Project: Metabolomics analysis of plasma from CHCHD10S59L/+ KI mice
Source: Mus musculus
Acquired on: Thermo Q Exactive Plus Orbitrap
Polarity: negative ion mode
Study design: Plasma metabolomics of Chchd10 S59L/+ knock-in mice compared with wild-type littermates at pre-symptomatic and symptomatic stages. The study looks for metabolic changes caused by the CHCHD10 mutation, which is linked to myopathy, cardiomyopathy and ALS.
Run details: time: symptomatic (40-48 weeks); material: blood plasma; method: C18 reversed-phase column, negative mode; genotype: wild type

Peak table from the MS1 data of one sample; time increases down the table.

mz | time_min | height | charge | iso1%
510.882 | 13.50 | 1.4e5 | - | -
413.291 | 13.51 | 1.8e5 | - | -
337.239 | 13.52 | 2.1e5 | 1 | 22
573.332 | 13.52 | 1.3e5 | 1 | 21
644.852 | 13.52 | 2.1e5 | - | -
297.244 | 13.53 | 3.2e5 | - | -
146.960 | 13.53 | 6.3e5 | - | -
299.260 | 13.53 | 2.3e5 | - | -
287.223 | 13.54 | 1.7e5 | - | -
712.840 | 13.54 | 1.5e5 | - | -
415.226 | 13.54 | 1.5e5 | - | -
718.857 | 13.55 | 2.9e5 | - | -
447.910 | 13.55 | 1.4e5 | - | -
308.917 | 13.55 | 1.4e5 | - | -
136.891 | 13.55 | 1.3e5 | - | -
115.887 | 13.55 | 1.3e5 | - | -
246.887 | 13.55 | 2.2e5 | - | -
331.250 | 13.55 | 1.6e5 | - | -
121.028 | 13.55 | 1.4e5 | - | -
451.307 | 13.56 | 2.9e5 | 1 | 27
283.228 | 13.57 | 2.1e5 | 1 | 16
421.227 | 13.57 | 3.7e5 | - | -
100.932 | 13.57 | 2.7e5 | - | -
268.869 | 13.57 | 2.1e5 | - | -
404.844 | 13.57 | 1.4e5 | - | -
323.260 | 13.58 | 3.0e5 | 1 | 22
430.929 | 13.58 | 1.4e5 | - | -
299.223 | 13.58 | 1.3e5 | - | -
114.933 | 13.59 | 8.2e5 | - | -
529.305 | 13.60 | 2.6e5 | - | -
281.143 | 13.60 | 2.3e5 | 1 | 22
323.107 | 13.60 | 2.0e5 | - | -
114.989 | 13.62 | 2.2e5 | - | -
313.275 | 13.63 | 1.9e5 | - | -
738.278 | 13.64 | 1.3e5 | 1 | 41
676.307 | 13.64 | 6.9e5 | - | -
480.310 | 13.64 | 1.7e5 | 1 | 38
609.322 | 13.65 | 4.8e5 | 1 | 26
612.262 | 13.65 | 1.2e5 | 1 | 47
529.282 | 13.65 | 3.3e5 | - | -
115.887 | 13.65 | 1.2e5 | - | -
530.304 | 13.66 | 1.7e5 | - | -
812.282 | 13.66 | 1.5e5 | 1 | 44
670.290 | 13.66 | 1.3e5 | - | -
594.342 | 13.66 | 1.2e5 | 1 | 36
744.294 | 13.67 | 3.3e5 | 1 | 36
677.310 | 13.67 | 2.6e5 | - | -
342.265 | 13.67 | 2.0e5 | 1 | 19
626.278 | 13.67 | 1.3e5 | 1 | 29
100.925 | 13.68 | 4.3e5 | - | -
313.165 | 13.68 | 2.3e5 | - | -
299.260 | 13.68 | 2.7e5 | - | -
351.255 | 13.68 | 2.1e5 | 1 | 29
288.937 | 13.68 | 1.4e5 | - | -
114.933 | 13.69 | 8.4e5 | - | -
443.302 | 13.71 | 3.4e5 | 1 | 38
697.098 | 13.71 | 2.3e5 | - | -
297.244 | 13.71 | 5.7e5 | 1 | 22
363.177 | 13.72 | 3.9e5 | 1 | 24
295.189 | 13.72 | 3.9e5 | 1 | 18
431.165 | 13.72 | 3.8e5 | - | -
145.050 | 13.72 | 2.7e5 | - | -
356.130 | 13.72 | 2.6e5 | 1 | 23
375.133 | 13.72 | 1.8e5 | - | -
344.281 | 13.72 | 1.4e5 | - | -
224.185 | 13.72 | 1.3e5 | - | -
357.160 | 13.72 | 4.4e5 | 1 | 21
425.148 | 13.72 | 4.0e5 | 1 | 27
499.152 | 13.72 | 2.5e5 | 1 | 20
227.201 | 13.72 | 4.6e5 | 1 | 18
561.122 | 13.72 | 3.7e5 | 1 | 26
493.135 | 13.72 | 3.6e5 | 1 | 21
567.139 | 13.72 | 2.0e5 | 1 | 22
629.111 | 13.73 | 2.2e5 | - | -
635.127 | 13.73 | 1.4e5 | - | -
365.270 | 13.73 | 1.3e5 | - | -
765.085 | 13.73 | 1.2e5 | - | -
101.023 | 13.74 | 2.1e5 | - | -
257.212 | 13.75 | 2.4e5 | 1 | 18
445.297 | 13.75 | 6.3e5 | 1 | 29
447.144 | 13.75 | 2.2e5 | - | -
313.239 | 13.76 | 2.8e5 | 1 | 24
115.932 | 13.76 | 2.5e5 | - | -
323.154 | 13.76 | 1.3e5 | - | -
435.312 | 13.77 | 7.9e5 | 1 | 32
503.300 | 13.77 | 1.9e5 | 1 | 34
299.260 | 13.78 | 3.8e5 | 1 | 28
146.923 | 13.78 | 1.2e5 | - | -
301.218 | 13.79 | 2.8e5 | 1 | 28
341.270 | 13.80 | 2.2e5 | - | -
285.244 | 13.80 | 8.5e5 | 1 | 23
353.232 | 13.80 | 1.9e5 | 1 | 17
437.291 | 13.80 | 1.7e5 | 1 | 30
277.218 | 13.81 | 2.1e5 | - | -
443.302 | 13.82 | 2.4e5 | - | -
407.282 | 13.82 | 1.4e5 | - | -
335.260 | 13.82 | 4.1e5 | 1 | 28
529.281 | 13.82 | 1.8e5 | 1 | 35
437.328 | 13.82 | 1.6e5 | - | -
114.933 | 13.83 | 7.9e5 | - | -
634.335 | 13.84 | 1.5e5 | 1 | 38
320.891 | 13.84 | 1.4e5 | - | -
396.877 | 13.84 | 1.4e5 | - | -
325.148 | 13.85 | 1.6e5 | - | -
112.997 | 13.85 | 1.3e5 | - | -
767.244 | 13.85 | 1.3e5 | - | -
681.297 | 13.85 | 7.8e5 | 1 | 41
566.347 | 13.85 | 6.8e5 | - | -
312.255 | 13.85 | 3.0e5 | 1 | 19
284.878 | 13.87 | 1.4e5 | - | -
100.925 | 13.88 | 4.7e5 | - | -
567.351 | 13.88 | 2.9e5 | - | -
283.101 | 13.88 | 1.4e5 | - | -
515.131 | 13.88 | 1.4e5 | - | -
421.297 | 13.88 | 3.8e5 | 1 | 26
171.102 | 13.88 | 1.5e5 | - | -
101.923 | 13.88 | 1.4e5 | - | -
497.397 | 13.89 | 4.0e5 | 1 | 31
114.989 | 13.89 | 1.7e5 | - | -
323.107 | 13.89 | 1.5e5 | - | -
583.343 | 13.90 | 2.7e5 | 1 | 33
353.928 | 13.90 | 1.3e5 | - | -
114.933 | 13.90 | 8.4e5 | - | -
392.291 | 13.91 | 1.5e5 | - | -
405.301 | 13.91 | 1.4e5 | - | -
115.952 | 13.91 | 1.3e5 | - | -
342.873 | 13.92 | 3.0e5 | - | -
410.861 | 13.92 | 1.9e5 | - | -
326.270 | 13.92 | 2.3e5 | 1 | 28
300.903 | 13.92 | 1.7e5 | - | -
157.086 | 13.92 | 1.4e5 | - | -
146.960 | 13.92 | 6.0e5 | - | -
279.128 | 13.92 | 1.7e5 | - | -
321.205 | 13.93 | 1.7e5 | - | -
383.176 | 13.93 | 1.4e5 | - | -
519.151 | 13.93 | 1.2e5 | - | -
297.244 | 13.94 | 5.5e5 | 1 | 18
517.315 | 13.94 | 1.6e5 | 1 | 41
313.239 | 13.95 | 1.3e5 | - | -
142.928 | 13.95 | 1.7e5 | - | -
449.328 | 13.96 | 5.5e5 | 1 | 32
101.023 | 13.96 | 1.8e5 | - | -
132.981 | 13.96 | 1.7e5 | - | -
437.328 | 13.97 | 1.7e5 | - | -
439.163 | 13.98 | 1.4e5 | - | -
371.176 | 13.98 | 1.4e5 | - | -
114.989 | 13.99 | 2.1e5 | - | -
370.146 | 13.99 | 1.3e5 | - | -
241.217 | 13.99 | 3.1e5 | 1 | 16
253.218 | 13.99 | 3.1e5 | 1 | 14
377.193 | 13.99 | 1.5e5 | - | -
575.138 | 13.99 | 1.4e5 | - | -
100.925 | 14.00 | 4.9e5 | - | -
115.887 | 14.00 | 1.6e5 | - | -
507.151 | 14.00 | 1.2e5 | - | -
353.143 | 14.00 | 2.2e5 | - | -
118.932 | 14.00 | 1.8e5 | - | -
118.926 | 14.01 | 5.5e5 | - | -
134.894 | 14.01 | 4.2e5 | - | -
100.932 | 14.01 | 2.7e5 | - | -
489.363 | 14.01 | 1.9e5 | 1 | 35
146.922 | 14.01 | 1.3e5 | - | -
792.861 | 14.01 | 1.3e5 | - | -
114.933 | 14.01 | 8.6e5 | - | -
132.941 | 14.01 | 3.6e5 | - | -
110.975 | 14.01 | 1.6e5 | - | -
307.159 | 14.01 | 1.3e5 | - | -
136.891 | 14.01 | 1.3e5 | - | -
854.832 | 14.01 | 1.3e5 | - | -
130.928 | 14.02 | 1.3e5 | - | -
224.185 | 14.02 | 1.4e5 | - | -
271.228 | 14.03 | 4.1e5 | - | -
417.263 | 14.04 | 4.8e5 | 1 | 28
327.164 | 14.04 | 2.5e5 | - | -
485.250 | 14.04 | 2.1e5 | 1 | 30
299.260 | 14.04 | 3.1e5 | 1 | 20
664.421 | 14.04 | 2.7e5 | 1 | 36
650.260 | 14.04 | 1.5e5 | - | -
554.347 | 14.05 | 1.8e5 | - | -
582.273 | 14.07 | 3.3e5 | - | -
341.143 | 14.09 | 3.9e5 | 1 | 17
643.126 | 14.09 | 1.5e5 | - | -
575.138 | 14.09 | 2.3e5 | 1 | 24
241.217 | 14.09 | 2.0e5 | - | -
377.193 | 14.09 | 1.9e5 | - | -
507.151 | 14.09 | 1.8e5 | 1 | 28
513.168 | 14.09 | 1.4e5 | - | -
371.176 | 14.09 | 2.3e5 | 1 | 21
439.163 | 14.09 | 2.0e5 | - | -
309.205 | 14.09 | 1.4e5 | - | -
445.180 | 14.09 | 1.3e5 | - | -
285.208 | 14.10 | 5.6e5 | 1 | 23
313.239 | 14.11 | 4.1e5 | 1 | 21
323.190 | 14.11 | 1.5e5 | - | -
114.989 | 14.12 | 2.3e5 | - | -
299.223 | 14.12 | 2.5e5 | 1 | 26
115.952 | 14.13 | 1.3e5 | - | -
395.221 | 14.13 | 2.8e5 | 1 | 25
464.879 | 14.13 | 1.4e5 | - | -
323.107 | 14.14 | 1.9e5 | - | -
